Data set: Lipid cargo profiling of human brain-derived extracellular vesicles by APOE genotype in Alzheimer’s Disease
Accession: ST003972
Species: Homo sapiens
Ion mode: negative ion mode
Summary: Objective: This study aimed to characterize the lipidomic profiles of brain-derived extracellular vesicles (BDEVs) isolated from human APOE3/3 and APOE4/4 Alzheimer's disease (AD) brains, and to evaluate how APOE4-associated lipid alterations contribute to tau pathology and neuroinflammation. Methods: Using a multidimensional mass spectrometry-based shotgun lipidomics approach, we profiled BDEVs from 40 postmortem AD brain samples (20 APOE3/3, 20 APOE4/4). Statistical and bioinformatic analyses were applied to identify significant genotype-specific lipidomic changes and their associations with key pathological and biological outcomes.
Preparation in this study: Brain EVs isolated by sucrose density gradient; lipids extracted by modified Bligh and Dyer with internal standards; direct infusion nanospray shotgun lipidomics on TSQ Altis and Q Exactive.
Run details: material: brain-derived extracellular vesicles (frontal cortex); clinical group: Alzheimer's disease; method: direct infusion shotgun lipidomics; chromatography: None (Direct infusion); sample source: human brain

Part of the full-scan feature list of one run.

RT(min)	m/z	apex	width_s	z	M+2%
0.04	788.692	9.3e4	3	-	-
0.05	830.630	8.8e4	5	-	-
0.05	756.702	8.4e4	4	-	-
0.05	879.672	7.8e4	3	-	-
0.05	761.553	7.8e4	3	-	-
0.06	886.656	9.0e4	3	-	-
0.06	796.601	8.2e4	6	-	-
0.06	833.648	7.7e4	3	-	-
0.06	724.530	7.2e4	7	-	-
0.06	808.669	7.1e4	4	-	-
0.07	688.268	9.3e4	3	-	-
0.07	784.510	9.0e4	7	-	-
0.07	859.629	7.4e4	8	-	-
0.08	572.433	9.0e4	15	-	-
0.10	831.526	8.0e4	5	-	-
0.10	725.940	6.3e4	3	-	-
0.11	843.633	7.3e4	6	-	-
0.12	925.928	6.4e4	4	-	-
0.13	868.536	9.2e4	10	-	-
0.13	575.482	8.9e4	7	-	-
0.13	756.557	8.8e4	12	-	-
0.13	702.546	7.7e4	7	-	-
0.13	753.565	6.5e4	5	-	-
0.13	813.586	5.9e4	5	-	-
0.14	835.648	9.5e4	10	-	-
0.14	594.342	9.3e4	10	-	-
0.14	825.667	8.8e4	10	-	-
0.14	819.519	8.3e4	2	-	-
0.14	643.556	8.2e4	7	-	-
0.14	681.505	8.2e4	5	-	-
0.14	825.934	8.1e4	6	-	-
0.14	770.365	7.9e4	5	-	-
0.14	805.504	7.6e4	18	-	-
0.14	656.512	7.3e4	6	-	-
0.14	799.532	7.2e4	15	-	-
0.14	562.316	7.2e4	15	-	-
0.14	723.518	7.0e4	6	-	-
0.14	965.562	6.9e4	5	-	-
0.14	592.950	6.9e4	13	-	-
0.14	660.555	6.5e4	5	-	-
0.14	902.547	6.4e4	5	-	-
0.14	758.571	6.0e4	5	-	-
0.15	729.528	9.6e4	9	-	-
0.15	716.299	9.3e4	8	-	-
0.15	850.667	9.2e4	2	-	-
0.15	872.567	8.9e4	8	-	-
0.15	685.258	8.6e4	4	-	-
0.15	607.936	8.3e4	6	-	-
0.15	782.569	8.1e4	5	-	-
0.15	687.274	8.1e4	9	-	-
0.15	837.625	7.7e4	8	-	-
0.15	711.627	7.5e4	5	-	-
0.15	698.604	7.4e4	4	-	-
0.15	889.582	7.4e4	14	-	-
0.15	805.522	7.3e4	6	-	-
0.15	874.584	6.0e4	5	-	-
0.20	653.493	5.4e4	3	-	-
0.21	756.519	9.0e4	9	-	-
0.21	709.945	8.1e4	4	-	-
0.21	724.989	7.4e4	9	-	-
0.21	650.368	7.4e4	3	-	-
0.21	886.510	6.3e4	6	-	-
0.21	830.593	6.2e4	7	-	-
0.22	692.944	8.9e4	4	-	-
0.22	742.499	8.7e4	13	-	-
0.22	752.553	7.7e4	5	-	-
0.22	780.591	6.6e4	6	-	-
0.22	769.504	6.5e4	7	-	-
0.22	869.611	5.1e4	4	-	-
0.23	916.524	6.9e4	4	-	-
0.24	715.306	7.7e4	6	-	-
0.25	847.627	8.3e4	11	-	-
0.25	678.399	7.2e4	5	-	-
0.25	838.525	7.0e4	12	-	-
0.25	648.353	6.2e4	6	-	-
0.25	813.585	6.0e4	3	-	-
0.26	632.205	9.3e4	12	-	-
0.26	659.243	7.8e4	6	-	-
0.26	631.211	7.3e4	6	-	-
0.27	870.624	8.4e4	7	-	-
0.28	871.536	8.0e4	6	-	-
0.28	812.663	7.8e4	9	-	-
0.28	772.535	6.3e4	6	-	-
0.28	872.641	6.2e4	8	-	-
0.28	793.561	6.2e4	6	-	-
0.28	561.109	5.2e4	4	-	-
0.29	831.524	8.7e4	5	-	-
0.29	553.277	6.4e4	6	-	-
0.30	770.365	8.2e4	7	-	-
0.30	702.546	8.2e4	6	-	-
0.30	800.510	7.5e4	7	-	-
0.30	805.522	7.2e4	5	-	-
0.30	874.675	6.7e4	6	-	-
0.30	902.547	6.5e4	6	-	-
0.30	830.630	6.2e4	4	-	-
0.30	592.363	5.6e4	7	-	-
0.30	973.839	5.3e4	4	-	-
0.30	622.373	8.1e4	13	-	-
0.30	811.570	7.3e4	5	-	-
0.31	589.498	9.4e4	17	-	-
0.31	879.671	8.3e4	7	-	-
0.31	906.660	7.9e4	5	-	-
0.31	965.562	7.7e4	13	-	-
0.31	856.500	6.5e4	7	-	-
0.31	660.554	6.2e4	3	-	-
0.31	870.661	6.0e4	4	-	-
0.32	828.506	8.1e4	8	-	-
0.32	745.523	7.7e4	3	-	-
0.32	878.631	7.3e4	9	-	-
0.32	943.806	5.8e4	6	-	-
0.33	737.997	8.9e4	16	-	-
0.33	813.585	8.0e4	5	-	-
0.37	784.511	9.6e4	12	-	-
0.37	918.544	9.2e4	3	-	-
0.37	799.533	9.1e4	4	-	-
0.37	871.536	8.2e4	3	-	-
0.37	805.543	7.7e4	4	-	-
0.37	729.545	6.9e4	9	-	-
0.38	715.305	8.5e4	8	-	-
0.39	812.509	9.2e4	21	-	-
0.39	752.534	9.1e4	21	-	-
0.39	916.521	8.5e4	19	-	-
0.39	763.511	8.1e4	19	-	-
0.39	899.513	7.1e4	10	-	-
0.39	718.540	6.8e4	6	-	-
0.39	671.467	6.6e4	5	-	-
0.40	729.528	8.9e4	4	-	-
0.40	782.569	8.8e4	12	-	-
0.40	724.989	8.5e4	6	-	-
0.40	786.853	8.2e4	8	-	-
0.40	631.211	8.2e4	6	-	-
0.40	870.515	7.8e4	19	-	-
0.40	828.506	7.6e4	3	-	-
0.41	854.556	7.2e4	6	-	-
0.42	872.567	9.5e4	10	-	-
0.44	830.593	9.3e4	3	-	-
0.44	586.279	7.0e4	17	-	-
0.44	754.517	9.4e4	10	-	-
0.44	825.667	9.3e4	4	-	-
0.44	899.530	9.0e4	4	-	-
0.44	886.510	8.7e4	3	-	-
0.44	731.488	7.8e4	4	-	-
0.45	655.564	9.0e4	3	-	-
0.45	647.466	8.2e4	7	-	-
0.46	698.623	7.6e4	5	-	-
0.47	698.604	9.6e4	11	-	-
0.47	601.324	9.4e4	4	-	-
0.47	744.447	9.4e4	12	-	-
0.47	891.689	9.1e4	3	-	-
0.47	671.595	9.0e4	5	-	-
0.47	851.660	8.8e4	9	-	-
0.47	902.546	8.8e4	12	-	-
0.47	805.522	8.7e4	4	-	-
0.47	973.785	8.6e4	23	-	-
0.47	940.831	8.5e4	9	-	-
0.47	662.504	8.4e4	7	-	-
0.47	614.529	7.9e4	4	-	-
0.47	553.277	7.7e4	10	-	-
0.48	870.515	9.4e4	7	-	-
0.48	856.499	8.4e4	6	-	-
0.48	877.510	6.4e4	6	-	-
0.49	729.545	9.5e4	9	-	-
0.50	799.532	8.5e4	14	-	-
0.50	763.511	8.3e4	8	-	-
0.50	930.536	7.8e4	5	-	-
0.50	949.567	6.8e4	3	-	-
0.50	869.612	6.1e4	4	-	-
0.50	906.660	9.2e4	11	-	-
0.50	870.660	8.0e4	19	-	-
0.51	627.477	8.5e4	12	-	-
0.51	725.514	8.1e4	4	-	-
0.51	716.299	7.1e4	5	-	-
0.55	881.502	9.5e4	7	-	-
0.55	660.554	8.8e4	5	-	-
0.55	830.594	8.8e4	7	-	-
0.55	769.504	8.6e4	4	-	-
0.55	821.490	8.5e4	5	-	-
0.55	851.564	8.4e4	5	-	-
0.55	658.573	7.8e4	4	-	-
0.55	597.430	7.7e4	8	-	-
0.55	912.568	7.4e4	7	-	-
0.55	761.554	6.6e4	5	-	-
0.56	770.365	7.4e4	9	-	-
0.57	886.510	8.7e4	4	-	-
0.57	714.507	6.6e4	3	-	-
0.57	572.501	6.4e4	3	-	-
0.57	813.585	9.4e4	11	-	-
0.59	868.564	7.7e4	4	-	-
0.59	641.351	6.8e4	8	-	-
0.59	887.850	6.6e4	4	-	-
0.60	644.503	8.7e4	3	-	-
0.60	739.005	8.1e4	4	-	-
0.60	562.315	8.0e4	8	-	-
0.60	715.569	5.9e4	4	-	-
0.62	868.536	7.5e4	7	-	-
0.62	918.543	7.3e4	8	-	-
0.64	973.839	8.7e4	15	-	-
0.64	826.584	7.4e4	5	-	-
0.64	943.807	7.1e4	3	-	-
0.64	869.612	6.2e4	3	-	-
